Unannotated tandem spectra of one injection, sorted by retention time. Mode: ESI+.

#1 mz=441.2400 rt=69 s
441.2376 = 1000
259.1034 = 330
245.1240 = 176
423.2401 = 159
149.0630 = 149
105.0753 = 98
170.1615 = 95
312.1247 = 83
163.0423 = 78
131.0890 = 75
145.1036 = 66
130.0700 = 62
233.1210 = 61
84.0859 = 60
117.0758 = 60
119.0886 = 60
135.0514 = 54
84.0445 = 50
145.0747 = 48
424.2210 = 47
136.1183 = 45
143.0852 = 44

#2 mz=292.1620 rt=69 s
91.0576 = 1000
121.0706 = 866
103.0598 = 576
120.0841 = 352
105.0735 = 315
77.0446 = 290
119.0900 = 270
93.0750 = 212
117.0773 = 206
129.0767 = 188
130.0714 = 169
128.0652 = 165
79.0568 = 165
153.0780 = 159
147.0806 = 155
88.0814 = 138
154.0841 = 134
155.0986 = 122
122.0742 = 120
162.0944 = 116
143.0879 = 113
108.0832 = 111

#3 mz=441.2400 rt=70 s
441.2375 = 1000
259.1034 = 449
129.0759 = 241
163.0452 = 209
233.1320 = 191
423.2220 = 166
145.1054 = 153
273.1516 = 133
94.0687 = 129
260.1090 = 118
225.1256 = 113
162.0942 = 105
107.0897 = 104
206.0923 = 104
156.0909 = 90
171.1236 = 89
105.0785 = 82
136.1220 = 82
130.0769 = 81
132.0819 = 78
284.1463 = 77
165.0650 = 74

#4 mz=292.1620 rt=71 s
120.0871 = 1000
121.0691 = 806
91.0589 = 752
103.0577 = 611
77.0432 = 378
105.0735 = 327
119.0905 = 289
129.0742 = 269
93.0754 = 258
118.0737 = 190
145.1018 = 160
130.0725 = 154
115.0589 = 137
142.0785 = 121
128.0665 = 121
104.0615 = 119
124.0977 = 114
94.0693 = 112
141.0739 = 112
113.0406 = 107
79.0580 = 105
144.0921 = 103

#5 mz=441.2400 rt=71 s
441.2367 = 1000
259.1016 = 222
161.1057 = 193
119.0907 = 192
136.0791 = 184
196.1076 = 173
181.0804 = 161
91.0613 = 140
149.0654 = 136
182.1584 = 133
121.0699 = 128
353.1845 = 123
154.0822 = 113
115.0588 = 111
136.1158 = 111
130.0712 = 110
259.1303 = 108
181.1079 = 107
143.0827 = 99
93.0736 = 94
148.0882 = 91
110.0659 = 87

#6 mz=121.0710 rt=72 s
77.0415 = 1000
91.0570 = 214
78.0450 = 154
103.0591 = 142
102.0486 = 115
79.0572 = 45
66.0459 = 37
104.0623 = 37
88.9809 = 26
93.0620 = 24
65.0431 = 24
74.0245 = 21
82.0442 = 21
80.0514 = 21
118.0685 = 21

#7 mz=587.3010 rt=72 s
587.3000 = 1000
407.2317 = 525
409.2484 = 148
203.0602 = 129
313.1834 = 127
408.2358 = 103
421.1594 = 97
243.1056 = 51
363.2066 = 43
217.1261 = 41
569.2832 = 35
160.0797 = 34
259.0973 = 26
241.0931 = 25
410.2524 = 23
425.2426 = 23
244.1131 = 21
146.0638 = 21
391.2340 = 21
389.2193 = 20
147.0474 = 19
551.2764 = 17

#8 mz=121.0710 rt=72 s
77.0414 = 1000
65.0420 = 415
103.0587 = 214
91.0577 = 204
102.0508 = 183
78.0387 = 128
78.0466 = 106
107.0717 = 60
96.0487 = 53
95.0649 = 47
66.0422 = 43
107.0568 = 43
118.0679 = 41
80.0575 = 39
67.0553 = 37
93.0573 = 36
81.0587 = 34
77.1006 = 33
51.0279 = 31
94.0729 = 31
104.0635 = 31

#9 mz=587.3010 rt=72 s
587.3018 = 1000
407.2318 = 499
203.0606 = 133
409.2400 = 120
421.1609 = 104
408.2379 = 82
313.1986 = 68
241.0929 = 66
243.1038 = 43
425.2390 = 40
363.2014 = 40
312.1393 = 37
158.0642 = 35
213.0983 = 34
543.2845 = 32
569.2897 = 32
410.2455 = 31
314.1882 = 28
364.2064 = 28
147.0484 = 27
409.2726 = 27
217.1204 = 25

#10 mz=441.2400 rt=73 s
441.2368 = 1000
259.1030 = 758
91.0612 = 388
178.9894 = 281
120.0832 = 255
233.1221 = 242
95.0926 = 218
143.0902 = 209
350.1744 = 205
119.0924 = 201
147.0844 = 197
164.1105 = 191
221.1346 = 191
245.1223 = 189
149.0589 = 166
165.0785 = 166
130.0706 = 162
183.0759 = 160
215.0995 = 158
131.0967 = 156
160.1239 = 154
424.2841 = 154

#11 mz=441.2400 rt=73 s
441.2346 = 1000
259.1038 = 378
105.0744 = 260
172.1138 = 215
188.0701 = 215
120.0824 = 210
91.0607 = 208
136.1207 = 208
163.1037 = 202
131.0841 = 201
260.1042 = 190
95.0552 = 185
245.1303 = 184
145.0700 = 179
328.0222 = 162
143.0929 = 156
235.1361 = 156
283.1819 = 156
93.0733 = 154
185.0929 = 148
170.1649 = 145
169.1112 = 143

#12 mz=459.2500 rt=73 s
459.2486 = 1000
293.1092 = 544
441.2338 = 211
249.0813 = 110
163.0413 = 94
244.1089 = 65
275.1069 = 61
442.2404 = 60
326.1712 = 48
357.1900 = 48
319.2042 = 44
185.1392 = 42
169.1036 = 42
147.1289 = 39
265.1372 = 38
423.2335 = 38
272.0974 = 37
157.0950 = 36
249.1508 = 35
347.1950 = 35
194.0933 = 33
301.1378 = 31

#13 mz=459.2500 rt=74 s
459.2479 = 1000
293.1078 = 464
441.2457 = 188
347.1910 = 66
442.2440 = 65
294.1153 = 59
215.0912 = 58
249.0846 = 56
131.0909 = 55
79.0543 = 54
107.0896 = 51
152.1146 = 50
100.1147 = 48
400.3541 = 47
392.1294 = 42
120.0848 = 42
207.1078 = 41
217.1142 = 40
390.2781 = 39
178.0896 = 38
247.1029 = 38
271.0553 = 38

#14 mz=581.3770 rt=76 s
105.0738 = 1000
119.0917 = 933
91.0579 = 714
128.0715 = 652
182.1185 = 590
211.1495 = 536
181.1096 = 535
133.1081 = 517
131.0913 = 508
212.1188 = 493
157.1076 = 490
143.0918 = 477
218.1253 = 447
160.1119 = 430
183.1269 = 424
129.0739 = 423
174.0956 = 419
110.0636 = 379
169.1068 = 367
223.1510 = 366
200.1125 = 357
146.1035 = 353

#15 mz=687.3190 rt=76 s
303.0782 = 1000
407.2310 = 456
687.3172 = 269
669.3062 = 219
409.2452 = 129
301.0624 = 106
408.2345 = 86
304.0818 = 75
521.1760 = 56
670.3075 = 48
389.2212 = 32
410.2488 = 31
391.2370 = 29
243.1083 = 29

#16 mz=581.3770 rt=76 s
105.0737 = 1000
147.1210 = 593
200.1151 = 560
91.0590 = 533
136.1161 = 497
182.1213 = 487
174.0981 = 475
195.1144 = 441
143.0915 = 382
157.1076 = 374
209.1366 = 364
212.1129 = 350
119.0911 = 349
145.1054 = 344
131.0886 = 331
218.1181 = 327
181.1049 = 318
197.1375 = 309
196.0862 = 304
240.1441 = 297
183.1250 = 291
110.0636 = 279

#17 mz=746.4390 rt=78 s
115.0911 = 1000
136.0804 = 939
226.1262 = 815
70.0693 = 480
102.0592 = 389
84.0482 = 370
198.1302 = 258
129.0742 = 235
131.0903 = 228
181.1051 = 218
145.1068 = 207
183.1218 = 205
235.1530 = 201
203.1099 = 195
91.0586 = 190
117.0757 = 182
389.1937 = 177
93.0738 = 163
247.1174 = 163
231.1053 = 163
157.1074 = 156
143.0907 = 152

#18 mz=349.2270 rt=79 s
155.0910 = 1000
167.0911 = 953
141.0750 = 897
129.0743 = 878
128.0667 = 681
91.0583 = 622
181.1067 = 611
165.0754 = 594
153.0750 = 534
169.1072 = 489
179.0907 = 438
115.0586 = 397
105.0745 = 382
166.0817 = 357
117.0745 = 352
143.0909 = 334
154.0820 = 313
195.1232 = 301
193.1072 = 266
142.0813 = 266
178.0831 = 250
131.0898 = 239

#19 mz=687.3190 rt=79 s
303.0780 = 1000
407.2300 = 483
687.3168 = 256
669.3052 = 245
409.2451 = 130
408.2343 = 96
301.0608 = 92
304.0809 = 71
670.3085 = 70
521.1768 = 57
389.2198 = 36
391.2364 = 34
410.2525 = 33
243.1076 = 33
363.2035 = 24
243.0554 = 21

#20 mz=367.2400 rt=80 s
91.0583 = 1000
105.0743 = 782
129.0743 = 701
167.0907 = 561
155.0912 = 492
141.0756 = 479
131.0899 = 475
117.0739 = 448
128.0666 = 434
115.0586 = 369
181.1078 = 369
165.0758 = 334
153.0749 = 324
169.1066 = 316
143.0907 = 304
79.0579 = 282
142.0824 = 276
145.1064 = 272
179.0913 = 246
166.0822 = 229
103.0590 = 216
93.0739 = 198

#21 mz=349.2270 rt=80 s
167.0906 = 1000
155.0911 = 979
141.0746 = 925
129.0740 = 802
153.0750 = 636
91.0586 = 626
165.0752 = 576
128.0673 = 554
117.0728 = 497
166.0821 = 480
169.1060 = 450
181.1077 = 446
115.0586 = 392
143.0909 = 387
179.0907 = 354
154.0821 = 339
142.0829 = 337
105.0742 = 324
195.1214 = 321
168.0971 = 309
156.0967 = 261
183.1223 = 236

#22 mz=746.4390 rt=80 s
115.0908 = 1000
136.0803 = 855
226.1267 = 798
70.0697 = 373
181.1042 = 360
84.0483 = 341
102.0591 = 335
235.1515 = 306
183.1219 = 223
129.0726 = 219
198.1334 = 212
91.0585 = 207
131.0908 = 202
145.1079 = 182
231.1039 = 163
606.3094 = 162
105.0738 = 162
247.1157 = 158
246.1303 = 155
117.0755 = 151
95.0900 = 149
389.1945 = 144

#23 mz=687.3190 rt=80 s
303.0775 = 1000
407.2314 = 550
687.3164 = 291
669.3053 = 227
409.2434 = 160
408.2343 = 99
301.0618 = 97
304.0801 = 87
670.3038 = 73
521.1769 = 56
389.2208 = 44
410.2456 = 34
243.1058 = 32
391.2339 = 31
363.2019 = 25
651.2915 = 21

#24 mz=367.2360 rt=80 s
91.0583 = 1000
105.0741 = 656
129.0735 = 603
141.0757 = 546
155.0916 = 527
131.0903 = 431
167.0913 = 389
181.1087 = 385
128.0676 = 377
117.0742 = 361
79.0583 = 318
143.0892 = 317
153.0748 = 315
115.0582 = 293
165.0764 = 278
145.1057 = 262
169.1064 = 258
157.1061 = 237
179.0914 = 228
93.0746 = 221
77.0416 = 207
166.0821 = 204

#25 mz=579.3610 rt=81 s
182.1218 = 1000
119.0908 = 735
145.1057 = 643
91.0592 = 540
108.0853 = 490
143.0898 = 484
136.1157 = 458
135.0498 = 401
117.0739 = 394
146.1014 = 393
181.1058 = 374
129.0734 = 369
105.0731 = 345
131.0904 = 343
158.1049 = 335
221.1392 = 334
183.1233 = 330
144.0913 = 318
157.1052 = 313
162.0972 = 310
164.1122 = 285
207.1234 = 283

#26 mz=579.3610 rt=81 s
182.1226 = 1000
145.1044 = 881
143.0884 = 765
119.0889 = 726
129.0733 = 670
105.0747 = 662
91.0588 = 654
117.0738 = 596
108.0847 = 562
131.0888 = 560
136.1188 = 550
158.1006 = 518
146.1044 = 502
135.0474 = 481
225.1300 = 361
220.1371 = 353
169.1079 = 342
181.1047 = 337
195.1231 = 328
232.1392 = 323
239.1475 = 317
157.1076 = 315

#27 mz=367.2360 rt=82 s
91.0580 = 1000
129.0743 = 753
105.0739 = 706
128.0668 = 529
141.0746 = 522
117.0743 = 513
155.0903 = 511
167.0926 = 463
131.0888 = 419
153.0746 = 329
165.0742 = 327
157.1061 = 311
181.1064 = 300
169.1072 = 298
143.0904 = 287
115.0584 = 276
79.0583 = 260
145.1083 = 232
178.0837 = 230
142.0808 = 227
179.0903 = 197
133.0676 = 195

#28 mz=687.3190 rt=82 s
407.2308 = 1000
303.0779 = 721
687.3139 = 405
408.2339 = 266
669.3026 = 174
409.2440 = 147
199.1861 = 123
86.1004 = 114
201.1286 = 101
227.1843 = 68
185.0488 = 62
200.1913 = 59
521.1805 = 56
301.0648 = 55
670.3073 = 54
141.0205 = 51
304.0821 = 51
363.2006 = 51
228.1855 = 48
389.2159 = 36
202.1319 = 31
169.0549 = 26

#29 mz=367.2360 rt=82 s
91.0581 = 1000
129.0736 = 624
167.0897 = 591
105.0742 = 551
155.0909 = 508
141.0752 = 461
117.0752 = 441
128.0669 = 432
169.1060 = 379
143.0910 = 377
181.1068 = 369
165.0765 = 335
131.0908 = 325
154.0828 = 257
168.0973 = 256
145.1049 = 250
115.0582 = 250
142.0806 = 247
77.0428 = 242
153.0747 = 225
119.0893 = 225
179.0936 = 217

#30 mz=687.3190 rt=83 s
407.2283 = 1000
303.0765 = 654
687.3137 = 612
408.2328 = 213
199.1873 = 142
409.2447 = 137
669.3010 = 119
201.1301 = 86
227.1829 = 85
521.1783 = 63
200.1912 = 54
363.2015 = 53
670.3035 = 51
141.0206 = 49
241.0886 = 49
410.2458 = 45
228.1819 = 44
304.0779 = 44
185.0484 = 41
169.0527 = 40
185.1693 = 40
202.1320 = 37

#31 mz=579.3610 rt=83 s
182.1226 = 1000
145.1036 = 778
119.0905 = 506
136.1175 = 487
91.0590 = 487
143.0916 = 443
155.0910 = 409
158.1022 = 398
135.0495 = 381
131.0896 = 380
105.0737 = 355
221.1385 = 328
109.0689 = 323
159.1155 = 300
146.1042 = 290
157.1063 = 276
169.1056 = 275
129.0738 = 268
207.1271 = 257
232.1404 = 253
108.0861 = 252
162.0961 = 248

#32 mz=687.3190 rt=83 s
407.2315 = 1000
687.3162 = 768
303.0775 = 606
408.2318 = 201
669.3067 = 166
409.2451 = 150
199.1880 = 145
86.1008 = 131
521.1835 = 101
227.1824 = 97
201.1286 = 93
141.0210 = 66
301.0618 = 63
200.1907 = 56
389.2239 = 54
304.0810 = 50
285.0656 = 47
363.2036 = 42
670.3118 = 39
569.2933 = 37
241.0888 = 36
243.1068 = 35

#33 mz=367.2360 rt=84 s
91.0582 = 1000
129.0746 = 775
167.0910 = 741
105.0742 = 735
141.0748 = 662
169.1057 = 517
155.0919 = 500
143.0896 = 464
128.0663 = 448
131.0910 = 431
179.0901 = 404
115.0572 = 385
181.1069 = 373
165.0769 = 370
117.0734 = 357
142.0823 = 315
166.0820 = 314
153.0761 = 291
145.1068 = 283
183.1211 = 281
157.1053 = 275
93.0738 = 253

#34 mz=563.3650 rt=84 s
182.1204 = 1000
119.0897 = 947
223.1545 = 656
159.1243 = 650
262.1350 = 583
91.0576 = 560
145.1067 = 552
233.1366 = 536
136.1154 = 529
131.0917 = 522
129.0751 = 503
186.0983 = 494
133.1098 = 453
240.1446 = 446
128.0632 = 444
155.0883 = 437
105.0755 = 413
171.1224 = 413
144.0935 = 402
181.1069 = 391
199.1208 = 387
157.1042 = 372

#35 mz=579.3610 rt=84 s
182.1228 = 1000
145.1047 = 663
119.0882 = 624
135.0499 = 601
91.0590 = 463
136.1178 = 407
169.1077 = 405
131.0893 = 402
143.0908 = 379
117.0760 = 363
164.1110 = 312
129.0750 = 303
108.0854 = 287
158.1048 = 287
207.1257 = 280
209.1396 = 278
105.0731 = 266
239.1497 = 260
221.1419 = 231
179.0921 = 214
181.1090 = 210
162.0960 = 210

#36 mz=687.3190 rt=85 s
303.0784 = 1000
407.2309 = 799
687.3160 = 767
569.2836 = 250
669.3077 = 248
408.2349 = 165
409.2437 = 156
521.1771 = 117
199.1872 = 93
389.2148 = 90
301.0602 = 85
86.1003 = 82
670.3071 = 82
570.2908 = 69
400.7867 = 55
304.0825 = 52
227.1769 = 51
425.2420 = 51
651.2990 = 50
203.0547 = 42
259.1010 = 42
141.0141 = 39

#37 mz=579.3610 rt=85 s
182.1241 = 1000
136.1162 = 642
135.0494 = 604
119.0904 = 437
109.0692 = 416
145.1053 = 375
105.0764 = 368
143.0910 = 332
108.0845 = 314
169.1045 = 305
157.1023 = 302
221.1392 = 287
164.1151 = 282
181.1082 = 265
162.0946 = 262
183.1251 = 249
91.0598 = 240
131.0895 = 233
155.0883 = 227
171.1215 = 221
239.1476 = 215
198.1361 = 204

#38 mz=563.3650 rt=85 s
145.1057 = 1000
182.1245 = 873
143.0913 = 843
251.1500 = 805
209.1340 = 786
181.1014 = 783
223.1584 = 700
119.0905 = 670
214.1307 = 573
105.0733 = 536
183.1222 = 532
131.0905 = 528
169.1059 = 518
188.1111 = 516
91.0576 = 513
212.1121 = 504
186.0982 = 482
179.0904 = 473
136.1183 = 461
272.1359 = 459
167.0933 = 435
129.0747 = 422

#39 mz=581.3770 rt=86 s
182.1249 = 1000
145.1054 = 639
135.0500 = 583
119.0894 = 498
143.0923 = 464
147.1209 = 454
164.1120 = 445
136.1135 = 443
105.0726 = 404
239.1452 = 391
240.1485 = 390
108.0884 = 389
183.1205 = 375
194.1148 = 371
117.0741 = 367
120.0938 = 339
109.0707 = 313
159.1198 = 312
199.1214 = 298
157.1079 = 286
165.1095 = 277
209.1425 = 274

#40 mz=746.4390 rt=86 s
115.0909 = 1000
226.1269 = 889
136.0811 = 868
84.0487 = 629
102.0599 = 548
182.1243 = 428
70.0686 = 345
231.1060 = 307
249.1676 = 281
86.1015 = 278
183.1271 = 261
198.1307 = 246
247.1168 = 215
145.1038 = 200
268.2728 = 198
143.0910 = 198
91.0574 = 196
169.1041 = 184
253.1647 = 177
199.1125 = 170
136.1174 = 168
203.1107 = 161

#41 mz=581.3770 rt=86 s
182.1215 = 1000
136.1170 = 646
119.0924 = 431
155.0858 = 375
131.0881 = 356
105.0765 = 344
145.1065 = 342
117.0741 = 311
157.1015 = 298
160.0828 = 296
146.1054 = 283
164.1122 = 265
120.0869 = 250
181.1086 = 241
197.1381 = 238
165.0991 = 238
170.1105 = 214
196.1281 = 214
147.0880 = 214
171.1164 = 213
143.0917 = 208
93.0746 = 206

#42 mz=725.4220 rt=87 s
182.1242 = 1000
251.1507 = 674
234.1214 = 410
223.1559 = 374
145.1053 = 350
432.2654 = 341
143.0914 = 331
131.0904 = 312
119.0894 = 301
209.1396 = 299
157.1053 = 284
183.1245 = 279
122.0642 = 272
181.1102 = 249
136.1171 = 237
260.1376 = 231
174.0975 = 224
160.0828 = 217
159.1214 = 214
105.0750 = 189
225.1307 = 189
171.1223 = 185

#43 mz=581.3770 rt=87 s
182.1214 = 1000
91.0572 = 449
183.1243 = 384
135.0511 = 320
145.1051 = 311
136.1173 = 304
157.1059 = 304
142.0831 = 255
133.1049 = 248
169.1076 = 241
119.0900 = 229
120.0852 = 203
172.1247 = 202
164.1108 = 192
134.1036 = 185
181.1062 = 183
171.1255 = 178
121.0953 = 176
202.1166 = 174
207.1207 = 174
197.1411 = 173
117.0738 = 170

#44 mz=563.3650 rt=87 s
157.1081 = 1000
182.1253 = 910
145.1044 = 908
234.1207 = 840
223.1546 = 792
209.1380 = 766
251.1535 = 739
122.0654 = 671
108.0888 = 607
136.1156 = 577
159.1243 = 562
181.1109 = 559
214.1304 = 554
143.0900 = 533
91.0590 = 502
186.0941 = 502
129.0716 = 490
105.0726 = 476
155.0955 = 465
180.1026 = 447
266.1588 = 447
188.1120 = 445

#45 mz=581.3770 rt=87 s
136.1181 = 1000
182.1237 = 965
119.0884 = 948
155.0895 = 926
142.0814 = 895
131.0906 = 830
183.1249 = 799
169.1109 = 781
181.1145 = 756
145.1099 = 651
91.0586 = 636
105.0754 = 614
128.0655 = 611
207.1219 = 574
129.0716 = 568
198.1026 = 519
70.0689 = 516
146.1097 = 516
209.1421 = 505
159.1220 = 491
256.1328 = 488
328.1741 = 485

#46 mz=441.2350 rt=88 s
441.2350 = 1000
275.1005 = 232
423.2279 = 130
193.0933 = 94
261.1157 = 69
262.1259 = 54
277.1165 = 50
275.1411 = 48
165.0538 = 43
159.0812 = 39
276.1018 = 34
143.0836 = 33
329.1853 = 31
206.1195 = 30
179.0913 = 29
164.0472 = 29
405.2151 = 28
233.1172 = 28
166.0634 = 28
248.1090 = 25
216.0824 = 24
181.0849 = 24

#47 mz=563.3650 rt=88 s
182.1221 = 1000
143.0912 = 622
122.0661 = 621
164.1117 = 615
209.1414 = 612
105.0738 = 596
119.0923 = 563
129.0712 = 558
136.1158 = 496
200.1158 = 496
131.0896 = 485
234.1205 = 460
253.1661 = 404
155.0891 = 394
157.1043 = 384
93.0740 = 368
212.1128 = 351
183.1241 = 333
145.1078 = 310
223.1573 = 306
174.1005 = 300
449.2923 = 288

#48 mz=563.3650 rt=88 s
182.1232 = 1000
209.1327 = 638
143.0911 = 503
131.0912 = 455
133.1059 = 454
197.1372 = 431
145.1037 = 407
91.0606 = 382
160.0835 = 366
157.1062 = 362
156.0994 = 353
105.0745 = 350
193.1070 = 332
119.0913 = 328
70.0678 = 326
223.1536 = 324
214.1330 = 322
252.1505 = 321
159.1208 = 306
251.1485 = 304
238.1415 = 299
174.0975 = 292

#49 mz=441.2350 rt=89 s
441.2392 = 1000
275.1006 = 308
423.2294 = 217
165.0560 = 123
275.1366 = 101
179.0756 = 74
262.1282 = 52
151.0919 = 47
395.2284 = 46
121.0287 = 41
261.1136 = 38
164.0510 = 37
130.0735 = 36
330.1836 = 34
275.1711 = 32
91.0597 = 32
424.2182 = 31
145.0670 = 31
171.1264 = 31
199.0854 = 30
227.1240 = 29
405.2165 = 28

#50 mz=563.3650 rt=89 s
182.1223 = 1000
145.1059 = 555
209.1378 = 487
171.1227 = 446
211.1550 = 437
143.0889 = 423
197.1318 = 408
181.1004 = 393
157.1070 = 386
136.1169 = 384
234.1165 = 376
169.1083 = 359
212.1179 = 338
91.0556 = 336
119.0884 = 320
214.1278 = 310
129.0719 = 293
70.0680 = 284
193.1088 = 284
262.1445 = 280
183.1255 = 272
186.0990 = 268

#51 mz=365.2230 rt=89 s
91.0584 = 1000
129.0740 = 990
155.0900 = 791
128.0667 = 669
105.0736 = 649
141.0756 = 647
167.0905 = 592
165.0755 = 473
115.0582 = 468
169.1064 = 456
117.0740 = 447
143.0916 = 427
131.0912 = 399
166.0816 = 386
181.1078 = 358
179.0925 = 355
142.0816 = 320
153.0743 = 316
79.0577 = 313
193.1073 = 271
157.1064 = 258
119.0905 = 256

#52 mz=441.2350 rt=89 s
441.2364 = 1000
275.0978 = 252
423.2238 = 238
179.0728 = 101
165.0596 = 66
275.1328 = 52
425.2315 = 47
261.1149 = 47
163.0437 = 45
262.1219 = 45
305.0904 = 44
425.7803 = 43
147.0840 = 42
268.0665 = 38
105.0346 = 37
107.0828 = 37
143.0742 = 36
193.0953 = 36
328.1227 = 36
259.1044 = 34
195.0588 = 33
91.0571 = 32

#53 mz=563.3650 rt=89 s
182.1236 = 1000
122.0654 = 972
145.1045 = 941
105.0719 = 804
143.0933 = 801
136.1183 = 741
131.0915 = 720
119.0912 = 682
209.1418 = 566
169.1065 = 553
174.0964 = 551
164.1140 = 548
84.0858 = 492
286.1731 = 470
159.1236 = 469
242.1587 = 467
93.0750 = 441
193.1076 = 441
214.1312 = 441
253.1676 = 441
200.1114 = 439
155.0928 = 426

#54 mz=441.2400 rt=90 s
441.2398 = 1000
275.0961 = 202
423.2237 = 189
165.0542 = 112
273.1457 = 95
179.0857 = 93
91.0576 = 87
135.0486 = 70
163.0369 = 66
178.1263 = 65
243.1358 = 62
262.1219 = 61
259.1063 = 61
275.1213 = 60
330.1765 = 60
183.1223 = 57
185.0734 = 57
329.1770 = 57
277.1201 = 54
305.0827 = 53
117.0769 = 52
130.0715 = 50

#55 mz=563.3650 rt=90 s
182.1220 = 1000
171.1224 = 502
225.1730 = 391
183.1257 = 364
122.0633 = 362
136.1177 = 361
91.0575 = 353
253.1698 = 333
157.1062 = 319
119.0884 = 313
129.0742 = 310
193.1064 = 279
208.1334 = 275
187.1122 = 270
117.0717 = 259
120.0891 = 259
93.0730 = 255
159.1238 = 255
169.1069 = 255
212.1182 = 252
143.0866 = 233
260.1401 = 230

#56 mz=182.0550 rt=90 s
134.0518 = 1000
107.0398 = 551
150.0043 = 387
80.0281 = 176
165.0282 = 167
165.0766 = 133
108.0470 = 112
109.0555 = 108
135.0522 = 100
92.0302 = 92
152.0662 = 84
140.0578 = 75
115.0590 = 74
166.0811 = 66
122.9925 = 66
153.0733 = 57
128.0678 = 57
129.0708 = 56
167.0245 = 49
151.0070 = 48
127.0590 = 43
154.0856 = 42

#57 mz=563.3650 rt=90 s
224.1122 = 1000
145.1072 = 873
122.0666 = 871
392.1029 = 793
181.1113 = 746
167.0909 = 730
264.1450 = 722
169.1082 = 710
375.0785 = 710
129.0736 = 663
183.1298 = 651
182.1229 = 619
70.0689 = 605
186.1062 = 567
275.1370 = 548
119.0922 = 540
234.1234 = 532
449.2898 = 516
185.1320 = 508
378.0606 = 508
153.0710 = 460
157.1086 = 436

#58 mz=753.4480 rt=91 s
115.0910 = 1000
226.1260 = 901
136.0809 = 812
70.0688 = 552
102.0593 = 394
268.2728 = 325
231.1010 = 251
249.1669 = 249
86.1008 = 225
247.1181 = 206
84.0485 = 195
389.1934 = 172
169.1417 = 167
198.1357 = 162
620.3276 = 150
124.1164 = 149
412.2426 = 149
554.3203 = 136
523.2722 = 133
246.1308 = 132
203.1100 = 119
101.0768 = 117

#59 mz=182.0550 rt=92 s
134.0503 = 1000
107.0388 = 439
109.0551 = 327
150.0051 = 213
165.0734 = 173
80.0284 = 151
128.0681 = 145
108.0483 = 113
141.0815 = 80
182.0557 = 79
127.0578 = 79
152.0678 = 76
98.9883 = 71
167.0325 = 63
165.0288 = 62
122.9936 = 57
154.0746 = 52
108.0815 = 48
129.0737 = 44
135.0626 = 43
153.0765 = 42
119.0397 = 39

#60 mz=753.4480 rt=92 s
226.1264 = 1000
115.0911 = 995
136.0811 = 806
249.1669 = 416
102.0583 = 412
84.0481 = 274
70.0685 = 245
268.2675 = 199
86.1009 = 195
198.1318 = 193
247.1141 = 139
231.1057 = 138
389.1957 = 130
202.0937 = 128
227.1299 = 119
523.2714 = 106
246.1298 = 104
203.1097 = 102
137.0827 = 99
208.1212 = 83
620.3245 = 82
169.1392 = 79

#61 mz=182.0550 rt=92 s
134.0507 = 1000
107.0399 = 377
150.0062 = 255
165.0748 = 175
127.0601 = 175
128.0694 = 164
153.0770 = 132
135.0540 = 120
151.0045 = 112
80.9770 = 106
108.0461 = 106
152.0677 = 106
166.0804 = 100
115.0612 = 95
167.0851 = 95
98.9905 = 90
109.0554 = 79
80.0252 = 74
182.0556 = 68
141.0738 = 68
165.0259 = 63
129.0707 = 53

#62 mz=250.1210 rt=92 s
134.0513 = 1000
182.0574 = 427
165.0289 = 248
107.0409 = 165
150.0058 = 113
135.0517 = 55
109.0561 = 52
167.0324 = 50
108.0460 = 30
183.0562 = 25
165.0766 = 22
91.0563 = 21
119.0399 = 21
178.0902 = 21

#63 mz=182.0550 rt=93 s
134.0495 = 1000
165.0738 = 476
152.0685 = 449
128.0682 = 347
150.0060 = 344
141.0763 = 288
107.0392 = 257
80.9785 = 251
115.0519 = 240
167.0917 = 235
153.0765 = 180
142.0721 = 162
155.0890 = 149
139.0570 = 136
108.0449 = 123
109.0575 = 118
115.0653 = 110
82.0453 = 109
165.0263 = 105
167.0348 = 95
166.0755 = 92
135.0976 = 90
